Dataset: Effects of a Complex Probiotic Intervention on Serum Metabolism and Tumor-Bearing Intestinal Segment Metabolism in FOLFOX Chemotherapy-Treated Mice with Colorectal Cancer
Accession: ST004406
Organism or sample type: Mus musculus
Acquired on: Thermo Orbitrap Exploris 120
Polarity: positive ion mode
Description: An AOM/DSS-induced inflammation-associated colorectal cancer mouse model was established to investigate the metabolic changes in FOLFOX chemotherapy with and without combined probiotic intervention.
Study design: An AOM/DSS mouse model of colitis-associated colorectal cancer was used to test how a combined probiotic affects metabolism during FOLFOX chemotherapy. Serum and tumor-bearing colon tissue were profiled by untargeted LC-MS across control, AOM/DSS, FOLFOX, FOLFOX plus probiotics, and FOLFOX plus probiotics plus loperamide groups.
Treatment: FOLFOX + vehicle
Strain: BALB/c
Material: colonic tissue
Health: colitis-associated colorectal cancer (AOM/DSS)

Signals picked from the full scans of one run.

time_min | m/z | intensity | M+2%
1.11 | 204.086 | 1.2e6 | -
1.11 | 743.095 | 5.2e5 | -
1.11 | 315.106 | 3.2e5 | -
1.11 | 495.063 | 2.6e5 | -
1.12 | 340.047 | 3.0e6 | -
1.12 | 177.043 | 2.5e6 | -
1.12 | 285.047 | 2.4e6 | -
1.12 | 179.040 | 2.3e6 | -
1.12 | 707.075 | 2.2e6 | -
1.12 | 113.034 | 1.9e6 | -
1.12 | 336.053 | 1.9e6 | -
1.12 | 245.076 | 1.8e6 | -
1.12 | 721.055 | 1.4e6 | -
1.12 | 342.044 | 1.3e6 | -
1.12 | 79.230 | 1.0e6 | -
1.12 | 444.056 | 9.3e5 | -
1.12 | 499.057 | 8.8e5 | -
1.12 | 79.008 | 8.6e5 | -
1.12 | 181.037 | 8.1e5 | -
1.12 | 79.452 | 8.0e5 | -
1.12 | 497.059 | 7.9e5 | -
1.12 | 553.058 | 6.8e5 | -
1.12 | 660.063 | 6.7e5 | -
1.12 | 501.054 | 6.7e5 | -
1.12 | 658.066 | 6.4e5 | -
1.12 | 391.053 | 6.1e5 | -
1.12 | 605.063 | 5.5e5 | 97
1.12 | 662.060 | 5.2e5 | -
1.12 | 289.041 | 5.1e5 | -
1.12 | 551.061 | 5.0e5 | -
1.12 | 78.786 | 4.4e5 | -
1.12 | 262.103 | 4.3e5 | -
1.12 | 79.674 | 4.2e5 | -
1.12 | 286.103 | 3.9e5 | -
1.12 | 656.069 | 3.9e5 | -
1.12 | 442.059 | 3.7e5 | -
1.12 | 344.041 | 3.3e5 | -
1.12 | 395.047 | 3.0e5 | -
1.12 | 154.061 | 3.0e5 | -
1.12 | 503.050 | 2.9e5 | -
1.12 | 450.047 | 2.5e5 | -
1.12 | 674.095 | 2.4e5 | -
1.13 | 287.044 | 1.6e6 | -
1.13 | 283.050 | 1.5e6 | -
1.13 | 446.053 | 1.1e6 | 64
1.13 | 552.059 | 8.1e5 | -
1.13 | 554.057 | 7.2e5 | -
1.13 | 873.074 | 6.0e5 | -
1.13 | 393.050 | 5.6e5 | -
1.13 | 555.055 | 4.5e5 | 28
1.13 | 550.062 | 3.6e5 | -
1.13 | 871.077 | 3.2e5 | -
1.13 | 609.057 | 3.2e5 | -
1.13 | 664.057 | 3.0e5 | -
1.13 | 723.052 | 3.0e5 | -
1.13 | 389.056 | 2.9e5 | -
1.13 | 234.108 | 2.9e5 | -
1.13 | 603.065 | 2.6e5 | -
1.15 | 222.097 | 4.9e5 | -
1.19 | 115.069 | 1.5e6 | -
1.19 | 257.113 | 5.8e5 | -
1.19 | 214.180 | 2.7e5 | -
1.19 | 772.525 | 2.4e5 | -
1.20 | 1192.092 | 9.8e5 | -
1.20 | 1190.094 | 5.2e5 | -
1.20 | 218.081 | 3.8e5 | -
1.20 | 819.073 | 3.1e5 | -
1.20 | 183.101 | 2.8e5 | -
1.20 | 361.992 | 2.8e5 | -
1.20 | 798.540 | 2.8e5 | -
1.20 | 508.435 | 2.5e5 | -
1.20 | 820.525 | 2.5e5 | -
1.21 | 154.072 | 6.2e5 | -
1.21 | 200.078 | 3.6e5 | -
1.22 | 210.134 | 7.4e5 | -
1.22 | 227.125 | 6.1e5 | -
1.22 | 244.079 | 4.5e5 | -
1.22 | 110.035 | 4.4e5 | -
1.22 | 181.009 | 4.3e5 | -
1.22 | 260.053 | 4.0e5 | -
1.22 | 196.984 | 3.9e5 | -
1.22 | 160.061 | 3.4e5 | -
1.22 | 510.451 | 3.4e5 | -
1.22 | 243.944 | 2.6e5 | -
1.23 | 119.035 | 1.6e6 | -
1.23 | 311.040 | 8.2e5 | -
1.23 | 1196.086 | 7.7e5 | -
1.23 | 115.063 | 6.8e5 | -
1.23 | 1198.083 | 4.9e5 | -
1.23 | 178.072 | 4.2e5 | -
1.23 | 157.076 | 2.5e5 | -
1.24 | 1194.089 | 9.3e5 | -
1.24 | 251.101 | 3.0e5 | -
1.24 | 821.070 | 2.6e5 | -
1.24 | 804.551 | 2.5e5 | -
1.25 | 137.088 | 6.8e5 | -
1.25 | 496.420 | 2.5e5 | -
1.26 | 248.124 | 1.2e6 | -
1.26 | 137.005 | 4.8e5 | -
1.26 | 137.076 | 3.3e5 | -
1.26 | 227.970 | 2.9e5 | -
1.26 | 484.436 | 2.5e5 | -
1.28 | 286.080 | 5.6e5 | -
1.28 | 137.066 | 4.9e5 | -
1.28 | 394.147 | 2.5e5 | -
1.29 | 258.108 | 5.4e5 | -
1.29 | 137.023 | 4.9e5 | -
1.29 | 256.069 | 4.0e5 | -
1.30 | 240.095 | 3.9e5 | -
1.35 | 180.032 | 1.2e6 | -
1.35 | 168.032 | 3.1e5 | -
1.36 | 261.088 | 7.9e5 | -
1.36 | 128.143 | 4.8e5 | -
1.36 | 154.072 | 4.1e5 | -
1.36 | 337.237 | 3.0e5 | -
1.37 | 250.104 | 2.4e6 | -
1.37 | 331.205 | 1.4e6 | -
1.37 | 139.050 | 1.3e6 | -
1.37 | 733.996 | 6.5e5 | -
1.37 | 218.113 | 6.0e5 | -
1.37 | 731.999 | 5.8e5 | -
1.37 | 741.098 | 5.7e5 | -
1.37 | 735.993 | 5.7e5 | -
1.37 | 504.405 | 5.3e5 | -
1.37 | 739.101 | 4.4e5 | -
1.37 | 743.095 | 4.2e5 | -
1.37 | 737.991 | 3.8e5 | -
1.37 | 718.021 | 3.4e5 | -
1.37 | 730.002 | 3.2e5 | -
1.37 | 720.019 | 3.1e5 | -
1.37 | 137.088 | 3.0e5 | -
1.37 | 220.096 | 2.9e5 | -
1.37 | 716.025 | 2.9e5 | -
1.37 | 745.092 | 2.8e5 | -
1.37 | 143.082 | 2.5e5 | -
1.37 | 466.389 | 2.5e5 | -
1.37 | 121.040 | 2.4e5 | -
1.37 | 183.101 | 2.4e5 | -
1.39 | 482.421 | 1.7e6 | -
1.39 | 481.408 | 7.9e5 | -
1.39 | 241.129 | 7.4e5 | -
1.39 | 295.066 | 5.9e5 | -
1.39 | 753.560 | 5.1e5 | -
1.39 | 343.295 | 4.7e5 | -
1.39 | 341.243 | 4.7e5 | -
1.39 | 189.066 | 4.3e5 | -
1.39 | 256.069 | 4.2e5 | -
1.39 | 156.984 | 3.8e5 | -
1.39 | 240.095 | 3.6e5 | -
1.39 | 222.097 | 3.1e5 | -
1.39 | 181.009 | 3.0e5 | -
1.39 | 196.983 | 2.8e5 | -
1.40 | 210.135 | 4.9e5 | -
1.40 | 652.337 | 4.8e5 | -
1.40 | 235.107 | 3.8e5 | -
1.40 | 561.356 | 3.4e5 | -
1.40 | 120.056 | 2.8e5 | -
1.41 | 258.145 | 2.5e6 | -
1.41 | 533.325 | 2.1e6 | -
1.41 | 137.053 | 1.7e6 | -
1.41 | 478.389 | 1.1e6 | -
1.41 | 330.111 | 9.2e5 | -
1.41 | 253.093 | 5.3e5 | -
1.41 | 140.118 | 5.3e5 | -
1.41 | 554.288 | 4.7e5 | -
1.41 | 516.299 | 4.3e5 | -
1.41 | 352.165 | 4.3e5 | -
1.41 | 538.281 | 3.8e5 | -
1.41 | 554.255 | 3.7e5 | -
1.41 | 480.277 | 3.2e5 | -
1.41 | 835.604 | 3.1e5 | -
1.41 | 154.097 | 3.1e5 | -
1.41 | 795.610 | 3.0e5 | -
1.41 | 362.121 | 3.0e5 | -
1.41 | 264.038 | 2.7e5 | -
1.41 | 167.081 | 2.5e5 | -
1.41 | 137.086 | 2.5e5 | -
1.42 | 480.405 | 2.2e6 | -
1.42 | 291.049 | 1.7e6 | -
1.42 | 226.082 | 1.5e6 | -
1.42 | 752.558 | 1.1e6 | -
1.42 | 257.124 | 1.1e6 | -
1.42 | 530.287 | 8.7e5 | -
1.42 | 248.124 | 7.9e5 | -
1.42 | 162.066 | 7.7e5 | -
1.42 | 296.100 | 7.4e5 | -
1.42 | 275.075 | 7.4e5 | -
1.42 | 231.058 | 7.1e5 | -
1.42 | 563.265 | 4.7e5 | -
1.42 | 280.127 | 4.5e5 | -
1.42 | 127.123 | 4.0e5 | -
1.42 | 416.301 | 2.9e5 | -
1.42 | 170.092 | 2.8e5 | -
1.42 | 464.373 | 2.8e5 | -
1.42 | 508.303 | 2.6e5 | -
1.43 | 472.342 | 1.5e6 | -
1.43 | 440.373 | 1.2e6 | -
1.43 | 748.528 | 1.1e6 | -
1.43 | 442.389 | 8.8e5 | -
1.43 | 750.542 | 8.8e5 | -
1.43 | 809.587 | 8.7e5 | -
1.43 | 832.583 | 5.6e5 | -
1.43 | 474.358 | 5.4e5 | -
1.43 | 776.557 | 4.5e5 | -
1.43 | 728.558 | 3.3e5 | -
1.43 | 438.358 | 3.1e5 | -
1.43 | 137.061 | 3.0e5 | -
1.43 | 531.312 | 2.6e5 | -
1.43 | 700.527 | 2.4e5 | -
1.44 | 724.527 | 1.8e6 | -
1.44 | 297.126 | 6.8e5 | -
1.44 | 792.552 | 5.3e5 | -
1.44 | 766.536 | 4.1e5 | -
1.44 | 162.058 | 3.3e5 | -
1.45 | 269.095 | 8.5e5 | -
1.45 | 334.100 | 7.1e5 | -
1.45 | 289.150 | 5.8e5 | -
1.45 | 772.525 | 5.2e5 | -
1.45 | 87.055 | 5.1e5 | -
1.45 | 774.541 | 4.6e5 | -
1.45 | 804.551 | 4.5e5 | -
1.45 | 96.922 | 4.1e5 | -
1.45 | 848.557 | 3.4e5 | -
1.45 | 156.040 | 3.2e5 | -
1.45 | 236.018 | 2.8e5 | -
1.45 | 80.948 | 2.7e5 | -
1.46 | 369.116 | 5.8e5 | -
1.46 | 353.143 | 4.2e5 | -
1.46 | 754.572 | 3.5e5 | -
1.46 | 824.556 | 2.9e5 | -
1.46 | 337.085 | 2.8e5 | -
1.46 | 622.407 | 2.6e5 | -
1.46 | 311.132 | 2.6e5 | -
1.46 | 318.300 | 2.6e5 | -
1.46 | 746.514 | 2.4e5 | -
1.47 | 190.050 | 5.2e5 | -
1.47 | 454.273 | 4.6e5 | -
1.47 | 204.086 | 3.2e5 | -
1.47 | 327.107 | 3.1e5 | -
1.47 | 747.571 | 2.9e5 | -
1.47 | 244.079 | 2.8e5 | -
1.48 | 756.552 | 8.3e5 | -
1.48 | 702.542 | 7.3e5 | -
1.48 | 331.161 | 4.3e5 | -
1.48 | 820.525 | 4.3e5 | -
1.48 | 361.991 | 3.6e5 | -
1.48 | 303.166 | 3.4e5 | -
1.48 | 716.523 | 3.4e5 | -
1.48 | 112.896 | 3.1e5 | -
1.48 | 790.538 | 3.1e5 | -
1.48 | 443.393 | 3.1e5 | -
1.48 | 122.071 | 2.8e5 | -
1.48 | 822.539 | 2.6e5 | -
1.50 | 768.552 | 1.6e6 | -
1.50 | 470.326 | 7.0e5 | -
1.50 | 796.525 | 6.2e5 | -
1.50 | 302.088 | 4.8e5 | -
1.50 | 745.557 | 4.7e5 | -
1.50 | 764.523 | 4.5e5 | -
1.50 | 365.134 | 4.4e5 | -
1.50 | 796.581 | 3.4e5 | -
1.50 | 341.122 | 3.3e5 | -
1.50 | 317.153 | 3.0e5 | -
1.51 | 798.540 | 6.2e5 | 25
1.51 | 780.551 | 5.8e5 | -
1.51 | 718.537 | 5.0e5 | -
1.51 | 726.539 | 4.6e5 | -
1.51 | 149.071 | 3.9e5 | -
1.51 | 793.555 | 3.4e5 | -
1.51 | 105.066 | 2.8e5 | -
1.51 | 113.046 | 2.7e5 | -
1.51 | 538.351 | 2.7e5 | -
1.52 | 164.057 | 1.1e6 | -
1.52 | 773.529 | 2.6e5 | -
1.53 | 446.326 | 8.0e5 | -
1.53 | 412.342 | 7.2e5 | -
1.53 | 757.556 | 4.3e5 | -
1.54 | 271.092 | 7.5e5 | -
1.54 | 746.567 | 6.5e5 | -
1.54 | 358.277 | 2.5e5 | -
1.54 | 594.376 | 2.5e5 | -
1.55 | 133.072 | 2.6e6 | -
1.55 | 83.060 | 2.4e6 | -
1.55 | 155.054 | 1.7e6 | -
1.55 | 171.028 | 6.9e5 | -
1.55 | 90.066 | 2.6e5 | -
1.55 | 516.300 | 2.5e5 | -
1.56 | 141.999 | 2.8e6 | -
1.56 | 265.154 | 2.3e6 | -
1.56 | 744.552 | 1.0e6 | -
1.56 | 421.247 | 6.8e5 | -
1.56 | 533.324 | 6.3e5 | -
1.56 | 376.189 | 5.4e5 | -
1.56 | 74.060 | 3.7e5 | -
1.56 | 480.276 | 3.0e5 | -
1.56 | 201.937 | 2.9e5 | -
1.56 | 123.988 | 2.9e5 | -
1.56 | 440.249 | 2.5e5 | -
1.56 | 449.280 | 2.5e5 | -
1.57 | 263.142 | 2.3e6 | -
1.57 | 196.083 | 5.8e5 | -
1.57 | 216.098 | 4.3e5 | -
1.57 | 100.039 | 3.3e5 | -
1.57 | 143.995 | 3.1e5 | -
1.57 | 74.098 | 3.0e5 | -
1.57 | 185.963 | 2.7e5 | -
1.58 | 336.101 | 3.2e6 | -
1.58 | 807.636 | 1.4e6 | -
1.58 | 422.326 | 1.0e6 | -
1.58 | 805.621 | 5.6e5 | -
1.58 | 184.003 | 3.1e5 | -
1.58 | 356.262 | 2.7e5 | -
1.61 | 312.130 | 3.0e6 | -
1.61 | 225.090 | 1.8e6 | -
1.61 | 835.665 | 1.3e6 | -
1.61 | 851.639 | 9.6e5 | 22
1.61 | 75.100 | 8.1e5 | -
1.61 | 318.181 | 7.6e5 | -
1.61 | 182.048 | 7.3e5 | -
1.61 | 125.071 | 5.3e5 | -
1.61 | 90.055 | 4.0e5 | -
1.61 | 350.086 | 3.7e5 | -
1.61 | 229.060 | 2.4e5 | -
1.62 | 833.650 | 1.5e6 | -
1.62 | 180.088 | 1.1e6 | -
1.62 | 849.624 | 1.1e6 | -
1.62 | 799.668 | 8.0e5 | -
1.62 | 90.410 | 6.0e5 | -
1.62 | 78.175 | 5.6e5 | -
1.62 | 275.135 | 3.3e5 | -
1.62 | 90.521 | 3.0e5 | -
1.62 | 304.074 | 2.8e5 | -
1.62 | 831.634 | 2.7e5 | -
1.62 | 186.112 | 2.5e5 | -
1.63 | 293.059 | 1.9e6 | -
1.63 | 90.186 | 9.0e5 | -
1.63 | 394.295 | 5.6e5 | -
1.63 | 90.297 | 4.2e5 | -
1.63 | 286.089 | 3.6e5 | -
1.63 | 407.203 | 3.3e5 | -
1.63 | 244.129 | 3.1e5 | -
1.63 | 303.173 | 2.7e5 | -
1.63 | 452.260 | 2.5e5 | -
1.64 | 386.326 | 2.3e6 | -
1.64 | 396.311 | 1.1e6 | -
1.64 | 227.114 | 1.0e6 | -
1.64 | 464.386 | 9.1e5 | -
1.64 | 81.290 | 8.4e5 | -
1.64 | 335.127 | 8.1e5 | -
1.64 | 797.655 | 3.9e5 | -
1.64 | 384.310 | 3.1e5 | -
1.64 | 330.247 | 3.0e5 | -
1.64 | 408.214 | 2.7e5 | -
1.64 | 821.591 | 2.5e5 | -
1.65 | 136.062 | 1.9e6 | -
1.65 | 707.593 | 1.8e6 | -
1.65 | 358.295 | 1.6e6 | -
1.65 | 118.032 | 1.2e6 | -
1.65 | 781.622 | 7.8e5 | -
1.65 | 380.185 | 6.1e5 | -
1.65 | 440.337 | 5.2e5 | -
1.65 | 779.606 | 5.0e5 | -
1.65 | 102.091 | 4.5e5 | -
1.65 | 130.159 | 4.0e5 | -
1.65 | 795.575 | 3.7e5 | -
1.65 | 326.138 | 3.0e5 | -
1.65 | 611.484 | 2.7e5 | -
1.65 | 182.032 | 2.7e5 | -
1.65 | 382.295 | 2.6e5 | -
1.66 | 281.098 | 4.1e5 | -
1.66 | 336.070 | 3.7e5 | -
1.66 | 391.176 | 3.2e5 | -
1.67 | 370.295 | 2.9e6 | -
1.67 | 81.066 | 1.2e6 | -
1.67 | 415.291 | 6.7e5 | -
1.67 | 259.103 | 4.8e5 | -
1.67 | 84.181 | 2.7e5 | -
1.67 | 328.231 | 2.6e5 | -
1.68 | 392.279 | 1.3e6 | -
1.68 | 566.427 | 9.5e5 | -
1.68 | 126.066 | 8.3e5 | -
1.68 | 755.606 | 5.8e5 | -
1.68 | 527.379 | 5.4e5 | -
1.68 | 104.992 | 4.8e5 | -
1.68 | 438.321 | 3.9e5 | -
1.68 | 336.138 | 3.8e5 | -
1.70 | 140.002 | 2.7e6 | -
1.70 | 77.951 | 1.7e6 | -
1.70 | 78.398 | 1.7e6 | -
1.70 | 769.560 | 1.6e6 | 22
1.70 | 753.590 | 1.6e6 | -
1.70 | 767.545 | 1.2e6 | -
1.70 | 183.061 | 1.1e6 | -
1.70 | 142.035 | 9.7e5 | -
1.70 | 436.355 | 8.4e5 | -
1.70 | 745.623 | 7.5e5 | -
1.70 | 743.606 | 6.9e5 | -
1.70 | 115.086 | 5.3e5 | -
1.70 | 200.996 | 4.8e5 | -
1.70 | 88.076 | 4.5e5 | -
